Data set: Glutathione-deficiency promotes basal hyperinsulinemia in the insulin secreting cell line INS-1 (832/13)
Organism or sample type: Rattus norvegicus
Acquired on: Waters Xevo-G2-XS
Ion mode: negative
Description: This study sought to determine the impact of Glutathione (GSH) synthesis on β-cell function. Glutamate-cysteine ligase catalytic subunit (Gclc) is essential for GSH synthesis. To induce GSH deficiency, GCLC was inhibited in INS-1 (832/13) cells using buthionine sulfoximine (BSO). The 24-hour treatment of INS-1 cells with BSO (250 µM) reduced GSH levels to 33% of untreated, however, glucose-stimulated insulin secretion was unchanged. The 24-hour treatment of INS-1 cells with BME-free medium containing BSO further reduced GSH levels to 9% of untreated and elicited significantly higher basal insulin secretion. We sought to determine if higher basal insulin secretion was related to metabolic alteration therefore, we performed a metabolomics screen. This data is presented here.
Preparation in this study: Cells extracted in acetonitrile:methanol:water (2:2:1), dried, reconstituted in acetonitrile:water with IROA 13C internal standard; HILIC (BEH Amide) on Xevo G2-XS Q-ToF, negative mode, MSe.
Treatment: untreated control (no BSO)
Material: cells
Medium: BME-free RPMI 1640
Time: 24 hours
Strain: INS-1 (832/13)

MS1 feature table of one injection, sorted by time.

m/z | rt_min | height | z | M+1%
540.587 | 7.00 | 7.4e3 | 1 | 55
632.206 | 7.00 | 6.0e3 | - | -
79.956 | 7.00 | 4.7e4 | - | -
216.907 | 7.00 | 2.3e4 | - | -
97.612 | 7.00 | 1.3e4 | - | -
97.958 | 7.00 | 1.1e4 | - | -
643.081 | 7.00 | 5.4e3 | - | -
134.046 | 7.00 | 5.1e3 | - | -
281.058 | 7.01 | 1.5e4 | 2 | 24
418.093 | 7.01 | 1.2e4 | 1 | 16
563.364 | 7.01 | 9.5e3 | - | -
168.042 | 7.02 | 8.2e3 | - | -
726.024 | 7.03 | 4.1e4 | 1 | 18
485.108 | 7.03 | 1.5e4 | - | -
727.994 | 7.04 | 8.3e3 | 1 | 24
111.019 | 7.04 | 6.1e3 | - | -
494.047 | 7.04 | 3.6e4 | 1 | 13
1010.079 | 7.04 | 2.8e4 | 1 | 28
482.957 | 7.04 | 2.4e4 | - | -
635.066 | 7.04 | 1.5e4 | 1 | 21
748.006 | 7.04 | 6.7e3 | 1 | 19
1032.059 | 7.04 | 5.2e3 | 1 | 36
303.036 | 7.05 | 4.3e4 | 2 | 28
202.071 | 7.05 | 2.2e4 | 1 | 10
613.564 | 7.05 | 1.2e4 | - | -
704.042 | 7.05 | 7.8e3 | - | -
405.152 | 7.05 | 6.8e3 | 1 | 21
666.043 | 7.05 | 6.4e3 | 1 | 28
709.026 | 7.05 | 5.3e3 | - | -
644.031 | 7.05 | 5.3e3 | - | -
403.198 | 7.05 | 5.5e4 | 1 | 5
607.957 | 7.05 | 4.5e4 | - | -
606.761 | 7.05 | 4.3e4 | - | -
607.337 | 7.05 | 3.7e4 | - | -
403.362 | 7.05 | 1.5e4 | - | -
612.100 | 7.05 | 1.4e4 | - | -
617.057 | 7.05 | 1.2e4 | 1 | 34
610.712 | 7.05 | 1.1e4 | - | -
300.358 | 7.05 | 9.3e3 | - | -
609.190 | 7.05 | 7.7e3 | - | -
384.985 | 7.06 | 5.6e4 | 1 | 8
809.157 | 7.06 | 4.5e4 | 1 | 26
610.869 | 7.06 | 2.1e4 | - | -
612.218 | 7.06 | 1.9e4 | - | -
609.329 | 7.06 | 6.0e3 | - | -
710.049 | 7.06 | 1.5e4 | 1 | 21
362.004 | 7.06 | 6.2e3 | - | -
333.058 | 7.07 | 3.6e4 | 1 | 10
837.405 | 7.07 | 1.2e4 | 2 | 85
526.108 | 7.07 | 9.8e3 | - | -
954.060 | 7.07 | 1.5e4 | 1 | 33
464.950 | 7.07 | 1.4e4 | - | -
642.892 | 7.07 | 1.3e4 | - | -
441.970 | 7.07 | 1.3e4 | 1 | 23
952.091 | 7.07 | 5.8e3 | - | -
318.857 | 7.07 | 4.9e3 | - | -
867.954 | 7.07 | 4.8e3 | - | -
480.963 | 7.09 | 6.9e4 | 1 | 12
158.924 | 7.09 | 2.2e4 | - | -
260.872 | 7.09 | 1.8e4 | - | -
298.857 | 7.09 | 8.3e3 | - | -
220.882 | 7.09 | 7.0e3 | - | -
316.869 | 7.09 | 5.8e3 | - | -
421.205 | 7.09 | 6.2e4 | - | -
671.010 | 7.09 | 3.3e4 | 1 | 22
323.356 | 7.09 | 2.4e4 | 1 | 9
345.010 | 7.09 | 8.1e3 | - | -
211.001 | 7.09 | 6.6e3 | - | -
606.197 | 7.10 | 4.0e4 | - | -
707.034 | 7.10 | 3.1e4 | 1 | 23
129.018 | 7.10 | 3.1e4 | 1 | 6
173.009 | 7.10 | 2.6e4 | - | -
689.020 | 7.10 | 2.5e4 | 1 | 23
306.050 | 7.10 | 1.2e4 | - | -
280.022 | 7.10 | 7.8e3 | - | -
461.001 | 7.10 | 4.9e3 | - | -
504.974 | 7.10 | 4.6e3 | - | -
647.323 | 7.10 | 3.2e4 | - | -
584.269 | 7.10 | 1.7e4 | 2 | 61
463.015 | 7.10 | 1.4e4 | - | -
522.982 | 7.10 | 1.4e4 | - | -
267.020 | 7.10 | 1.1e4 | - | -
111.008 | 7.10 | 8.9e3 | - | -
85.029 | 7.10 | 7.0e3 | - | -
647.531 | 7.10 | 5.1e3 | - | -
748.989 | 7.10 | 4.6e3 | 1 | 31
401.005 | 7.11 | 6.7e4 | 1 | 13
535.037 | 7.11 | 2.1e4 | 1 | 15
615.119 | 7.11 | 8.9e3 | 1 | 20
833.753 | 7.11 | 7.7e3 | 3 | 133
537.096 | 7.12 | 2.1e4 | - | -
409.145 | 7.12 | 4.8e3 | - | -
294.083 | 7.12 | 6.4e4 | 1 | 10
1169.550 | 7.12 | 5.7e4 | 1 | 47
424.051 | 7.12 | 4.0e4 | - | -
308.098 | 7.12 | 2.4e4 | 1 | 14
580.102 | 7.12 | 2.1e4 | 1 | 24
365.120 | 7.12 | 2.0e4 | 1 | 14
133.013 | 7.12 | 1.2e4 | - | -
191.019 | 7.12 | 1.0e4 | - | -
237.090 | 7.12 | 9.9e3 | - | -
136.963 | 7.12 | 8.8e3 | - | -
132.031 | 7.12 | 8.8e3 | - | -
565.110 | 7.12 | 7.1e3 | 1 | 35
395.131 | 7.12 | 7.1e3 | - | -
302.068 | 7.12 | 6.3e3 | - | -
569.101 | 7.12 | 5.7e3 | - | -
418.094 | 7.12 | 5.4e3 | - | -
434.141 | 7.12 | 5.3e3 | - | -
466.166 | 7.12 | 4.7e3 | - | -
186.040 | 7.12 | 4.6e3 | - | -
306.077 | 7.13 | 5.3e4 | 1 | 12
487.100 | 7.13 | 1.8e4 | 1 | 18
416.026 | 7.13 | 7.9e3 | - | -
642.132 | 7.13 | 6.1e3 | 1 | 22
622.073 | 7.13 | 6.0e3 | 1 | 28
624.085 | 7.13 | 5.6e3 | - | -
547.119 | 7.13 | 5.4e3 | - | -
377.067 | 7.13 | 4.9e3 | - | -
604.060 | 7.13 | 4.4e4 | 1 | 16
389.053 | 7.13 | 2.0e4 | - | -
480.972 | 7.13 | 1.6e4 | - | -
619.069 | 7.13 | 1.6e4 | 1 | 19
398.014 | 7.13 | 5.0e3 | - | -
388.054 | 7.13 | 4.7e3 | - | -
154.027 | 7.14 | 2.6e4 | - | -
234.914 | 7.14 | 1.2e4 | - | -
79.956 | 7.14 | 5.7e3 | - | -
98.955 | 7.14 | 9.1e3 | - | -
252.003 | 7.14 | 4.9e3 | - | -
174.946 | 7.15 | 5.7e4 | - | -
239.173 | 7.15 | 5.3e4 | - | -
220.882 | 7.15 | 1.4e4 | - | -
471.902 | 7.15 | 1.4e4 | - | -
542.929 | 7.15 | 1.1e4 | 1 | 17
338.916 | 7.15 | 7.1e3 | - | -
691.810 | 7.15 | 5.2e3 | - | -
634.746 | 7.16 | 7.0e4 | 1 | 8
554.780 | 7.16 | 4.5e4 | 1 | 8
474.813 | 7.16 | 3.8e4 | 1 | 8
418.881 | 7.16 | 3.5e4 | 1 | 13
652.757 | 7.16 | 3.2e4 | 1 | 10
198.917 | 7.16 | 2.9e4 | - | -
336.873 | 7.16 | 2.8e4 | - | -
436.824 | 7.16 | 2.7e4 | - | -
426.818 | 7.16 | 2.7e4 | - | -
216.928 | 7.16 | 2.4e4 | - | -
358.825 | 7.16 | 1.1e4 | 1 | 13
394.846 | 7.16 | 1.1e4 | - | -
456.801 | 7.16 | 8.9e3 | 1 | 16
386.835 | 7.16 | 7.4e3 | - | -
267.880 | 7.16 | 6.8e3 | - | -
232.925 | 7.16 | 6.8e3 | - | -
516.860 | 7.16 | 6.1e3 | - | -
447.795 | 7.16 | 5.8e3 | 1 | 30
622.293 | 7.16 | 5.4e3 | 1 | 37
320.905 | 7.16 | 5.3e3 | - | -
377.832 | 7.16 | 5.1e3 | - | -
415.217 | 7.16 | 3.1e4 | - | -
376.836 | 7.16 | 2.8e4 | - | -
444.953 | 7.16 | 1.3e4 | 1 | 13
438.792 | 7.16 | 1.2e4 | - | -
600.559 | 7.16 | 1.0e4 | - | -
317.869 | 7.16 | 1.0e4 | - | -
335.879 | 7.16 | 8.8e3 | - | -
496.787 | 7.16 | 8.0e3 | 1 | 22
299.651 | 7.16 | 6.6e3 | 2 | 39
386.831 | 7.16 | 6.5e3 | - | -
698.288 | 7.16 | 5.3e3 | - | -
498.850 | 7.16 | 5.1e3 | - | -
80.962 | 7.16 | 4.8e3 | - | -
218.893 | 7.17 | 1.4e4 | - | -
237.901 | 7.17 | 1.0e4 | - | -
348.039 | 7.17 | 4.6e3 | - | -
177.176 | 7.17 | 4.6e4 | - | -
497.101 | 7.17 | 3.8e4 | 1 | 19
505.987 | 7.17 | 6.8e3 | 1 | 19
396.836 | 7.17 | 6.6e3 | - | -
259.024 | 7.18 | 2.0e4 | - | -
649.827 | 7.18 | 1.0e4 | 1 | 21
699.357 | 7.18 | 4.7e3 | 1 | 40
290.089 | 7.18 | 6.5e4 | - | -
527.904 | 7.18 | 5.9e4 | 1 | 9
509.988 | 7.18 | 3.7e4 | 1 | 16
613.392 | 7.18 | 2.0e4 | - | -
300.049 | 7.18 | 1.5e4 | 1 | 11
429.928 | 7.18 | 1.1e4 | - | -
447.937 | 7.18 | 1.1e4 | 1 | 12
156.935 | 7.18 | 9.0e3 | - | -
640.960 | 7.18 | 6.4e3 | - | -
210.027 | 7.19 | 5.3e4 | 1 | 6
318.860 | 7.19 | 4.9e4 | - | -
370.051 | 7.19 | 2.9e4 | 1 | 13
112.050 | 7.19 | 2.3e4 | 1 | 6
331.951 | 7.19 | 1.8e4 | 1 | 10
192.018 | 7.19 | 1.7e4 | 1 | 6
271.984 | 7.19 | 1.7e4 | - | -
329.987 | 7.19 | 1.4e4 | - | -
367.972 | 7.19 | 1.4e4 | - | -
482.960 | 7.19 | 1.2e4 | 1 | 14
421.063 | 7.19 | 1.1e4 | - | -
340.906 | 7.19 | 1.0e4 | - | -
569.860 | 7.19 | 1.0e4 | 1 | 18
491.975 | 7.19 | 1.0e4 | 1 | 22
480.979 | 7.19 | 8.7e3 | - | -
349.961 | 7.19 | 8.0e3 | - | -
411.917 | 7.19 | 4.7e3 | - | -
273.073 | 7.19 | 9.1e3 | - | -
313.940 | 7.19 | 6.8e3 | - | -
449.134 | 7.19 | 6.0e3 | 1 | 23
485.100 | 7.20 | 8.5e3 | - | -
307.150 | 7.20 | 5.1e3 | - | -
347.033 | 7.21 | 5.5e4 | 1 | 9
540.053 | 7.22 | 2.1e4 | - | -
445.054 | 7.22 | 2.0e4 | 1 | 14
308.099 | 7.22 | 3.5e4 | 1 | 12
188.055 | 7.22 | 1.2e4 | 1 | 9
298.069 | 7.22 | 1.2e4 | 1 | 14
264.107 | 7.22 | 5.3e3 | - | -
335.158 | 7.23 | 1.9e4 | 1 | 14
433.133 | 7.23 | 8.1e3 | - | -
215.114 | 7.23 | 8.0e3 | - | -
225.006 | 7.23 | 7.6e3 | - | -
603.075 | 7.23 | 6.4e3 | - | -
415.990 | 7.23 | 5.2e3 | - | -
410.025 | 7.24 | 4.9e3 | - | -
317.057 | 7.24 | 2.5e4 | 1 | 11
566.362 | 7.24 | 2.4e4 | - | -
588.105 | 7.24 | 1.2e4 | 1 | 27
282.030 | 7.24 | 9.4e3 | - | -
569.122 | 7.24 | 8.3e3 | 1 | 26
621.085 | 7.24 | 8.0e3 | - | -
541.042 | 7.24 | 7.8e3 | - | -
380.014 | 7.24 | 6.8e3 | - | -
274.055 | 7.24 | 5.2e3 | - | -
282.557 | 7.25 | 1.4e4 | 2 | 24
420.197 | 7.25 | 6.7e3 | 1 | 25
237.090 | 7.25 | 6.0e3 | 1 | 18
403.198 | 7.25 | 3.3e4 | 1 | 5
384.984 | 7.25 | 1.4e4 | 1 | 9
365.120 | 7.25 | 1.3e4 | 1 | 13
403.362 | 7.25 | 7.6e3 | - | -
268.903 | 7.26 | 6.7e4 | - | -
565.290 | 7.26 | 5.6e4 | - | -
565.483 | 7.26 | 1.4e4 | - | -
587.028 | 7.26 | 8.1e3 | - | -
331.897 | 7.26 | 6.4e3 | - | -
565.596 | 7.26 | 5.6e3 | - | -
622.076 | 7.26 | 5.0e3 | 1 | 25
325.035 | 7.27 | 5.6e4 | 1 | 11
293.136 | 7.27 | 8.4e3 | - | -
1194.592 | 7.28 | 3.5e4 | 2 | 133
796.056 | 7.28 | 8.8e3 | 3 | 126
420.998 | 7.28 | 5.3e3 | - | -
360.106 | 7.29 | 7.1e3 | - | -
1159.075 | 7.29 | 6.3e3 | 2 | 118
452.035 | 7.29 | 5.0e3 | - | -
646.084 | 7.30 | 1.9e4 | 1 | 20
237.990 | 7.30 | 1.8e4 | - | -
136.963 | 7.30 | 1.2e4 | - | -
285.071 | 7.30 | 1.1e4 | - | -
219.979 | 7.30 | 1.1e4 | - | -
259.970 | 7.30 | 7.1e3 | - | -
217.988 | 7.30 | 6.3e3 | - | -
279.944 | 7.30 | 6.2e3 | - | -
514.041 | 7.30 | 5.0e3 | - | -
424.051 | 7.30 | 5.9e4 | 1 | 14
380.059 | 7.30 | 4.4e4 | - | -
281.031 | 7.30 | 4.8e3 | - | -
247.093 | 7.31 | 1.6e4 | - | -
273.073 | 7.31 | 1.5e4 | - | -
427.009 | 7.31 | 5.7e3 | - | -
427.147 | 7.31 | 5.6e3 | 1 | 21
382.060 | 7.31 | 4.9e3 | - | -
329.030 | 7.31 | 2.7e4 | 1 | 13
291.395 | 7.31 | 2.6e4 | - | -
457.157 | 7.31 | 6.0e3 | 1 | 30
389.050 | 7.32 | 3.7e4 | 1 | 11
401.050 | 7.32 | 1.1e4 | 1 | 18
778.152 | 7.32 | 1.0e4 | 1 | 29
388.571 | 7.32 | 7.0e3 | - | -
959.465 | 7.32 | 5.5e3 | 2 | 99
918.429 | 7.32 | 5.0e3 | 2 | 89
619.071 | 7.33 | 1.0e4 | 1 | 26
274.058 | 7.33 | 9.4e3 | - | -
422.139 | 7.33 | 7.4e3 | 1 | 24
453.076 | 7.33 | 2.7e4 | 1 | 17
381.114 | 7.34 | 2.0e4 | - | -
315.083 | 7.34 | 1.7e4 | 1 | 26
333.094 | 7.34 | 2.6e4 | 1 | 13
449.072 | 7.34 | 4.7e3 | - | -
346.089 | 7.35 | 1.2e4 | 1 | 19
463.166 | 7.35 | 5.9e3 | 1 | 23
328.079 | 7.35 | 5.3e3 | - | -
239.046 | 7.35 | 8.0e3 | - | -
641.101 | 7.35 | 4.7e3 | 1 | 28
524.114 | 7.36 | 4.4e4 | 1 | 21
241.013 | 7.36 | 1.2e4 | - | -
311.168 | 7.36 | 1.1e4 | - | -
524.109 | 7.36 | 3.8e4 | 1 | 24
254.911 | 7.36 | 3.3e4 | - | -
325.184 | 7.36 | 2.1e4 | - | -
388.059 | 7.36 | 9.5e3 | - | -
271.057 | 7.37 | 5.9e4 | 1 | 11
387.045 | 7.37 | 2.5e4 | - | -
289.068 | 7.37 | 2.3e4 | - | -
314.880 | 7.37 | 2.0e4 | - | -
374.846 | 7.37 | 1.1e4 | - | -
255.232 | 7.37 | 6.4e3 | - | -
386.119 | 7.37 | 5.4e3 | - | -
483.085 | 7.37 | 5.3e3 | - | -
857.757 | 7.37 | 5.0e3 | 3 | 143
404.128 | 7.37 | 1.4e4 | 1 | 19
339.199 | 7.37 | 6.6e3 | - | -
502.099 | 7.37 | 5.0e3 | 1 | 27
296.869 | 7.38 | 3.4e4 | 1 | 9
228.051 | 7.38 | 2.9e4 | - | -
234.914 | 7.38 | 2.4e4 | - | -
877.324 | 7.38 | 1.9e4 | 1 | 40
246.061 | 7.38 | 1.9e4 | 1 | 10
536.112 | 7.38 | 1.7e4 | 1 | 25
383.075 | 7.38 | 1.1e4 | 1 | 17
356.989 | 7.39 | 1.9e4 | 1 | 10
519.051 | 7.39 | 1.1e4 | 1 | 22
188.055 | 7.39 | 9.5e3 | - | -
380.942 | 7.39 | 6.7e3 | - | -
336.998 | 7.39 | 5.3e3 | - | -
378.097 | 7.40 | 2.4e4 | 1 | 16
712.762 | 7.40 | 1.5e4 | 2 | 75
405.080 | 7.40 | 8.9e3 | 1 | 32
322.994 | 7.40 | 1.8e4 | - | -
243.019 | 7.41 | 4.8e4 | - | -
545.979 | 7.41 | 1.9e4 | 1 | 14
442.013 | 7.41 | 1.0e4 | - | -
875.034 | 7.41 | 8.3e3 | 1 | 29
1023.495 | 7.41 | 6.0e3 | 2 | 101
547.945 | 7.41 | 4.6e3 | - | -
448.004 | 7.41 | 3.2e4 | 1 | 9
390.116 | 7.41 | 2.4e4 | - | -
853.054 | 7.41 | 2.3e4 | 1 | 26
565.953 | 7.41 | 6.6e3 | - | -
172.957 | 7.41 | 5.8e3 | - | -
504.000 | 7.42 | 4.8e4 | 1 | 13
467.977 | 7.42 | 1.8e4 | 1 | 14
427.613 | 7.42 | 1.7e4 | 1 | 28
485.987 | 7.42 | 1.2e4 | 1 | 17
386.051 | 7.42 | 8.3e3 | - | -
404.054 | 7.42 | 7.7e3 | - | -
552.108 | 7.42 | 5.5e3 | - | -
427.403 | 7.42 | 6.0e4 | - | -
372.104 | 7.42 | 1.4e4 | - | -
262.058 | 7.42 | 1.4e4 | - | -
244.045 | 7.42 | 1.3e4 | - | -
426.601 | 7.42 | 8.5e3 | - | -
430.037 | 7.42 | 5.7e3 | - | -
629.136 | 7.43 | 1.6e4 | 1 | 24
328.043 | 7.43 | 9.1e3 | - | -
134.046 | 7.43 | 8.4e3 | - | -
631.070 | 7.44 | 8.4e3 | - | -
440.142 | 7.44 | 8.2e3 | 1 | 26
128.034 | 7.44 | 7.6e3 | - | -
814.138 | 7.44 | 5.0e3 | - | -
408.123 | 7.44 | 4.9e4 | 1 | 15
561.106 | 7.44 | 1.9e4 | - | -
351.106 | 7.44 | 1.0e4 | - | -
537.182 | 7.44 | 9.8e3 | - | -
975.225 | 7.44 | 8.7e3 | 1 | 28
396.053 | 7.44 | 8.5e3 | - | -
376.099 | 7.44 | 7.7e3 | 1 | 19
563.118 | 7.44 | 7.1e3 | - | -
346.056 | 7.45 | 2.7e4 | 1 | 12
146.045 | 7.45 | 1.3e4 | 1 | 8
306.078 | 7.45 | 1.2e4 | - | -
463.169 | 7.45 | 1.0e4 | - | -
187.108 | 7.45 | 8.1e3 | - | -
190.035 | 7.45 | 6.4e3 | - | -
292.070 | 7.45 | 5.9e3 | - | -
1158.294 | 7.45 | 5.8e3 | 1 | 45
280.036 | 7.45 | 6.8e4 | 1 | 6
96.968 | 7.45 | 4.0e4 | - | -
228.063 | 7.45 | 3.6e4 | - | -
307.151 | 7.45 | 1.9e4 | - | -
237.090 | 7.45 | 1.8e4 | - | -
174.040 | 7.45 | 1.6e4 | - | -
290.089 | 7.45 | 1.1e4 | - | -
168.278 | 7.45 | 7.8e3 | - | -
646.168 | 7.45 | 7.4e3 | 1 | 15
308.100 | 7.46 | 6.4e4 | 1 | 12
628.159 | 7.46 | 2.5e4 | - | -
122.984 | 7.46 | 2.0e4 | - | -
829.237 | 7.46 | 1.5e4 | 1 | 21
1012.304 | 7.46 | 1.5e4 | 1 | 26
1195.370 | 7.46 | 1.0e4 | 1 | 34
204.049 | 7.46 | 9.3e3 | - | -
811.225 | 7.46 | 8.9e3 | 1 | 24
565.138 | 7.46 | 8.2e3 | - | -
293.136 | 7.46 | 7.0e3 | - | -
445.091 | 7.46 | 6.6e3 | - | -
217.082 | 7.46 | 5.9e3 | - | -
218.067 | 7.46 | 4.6e3 | - | -
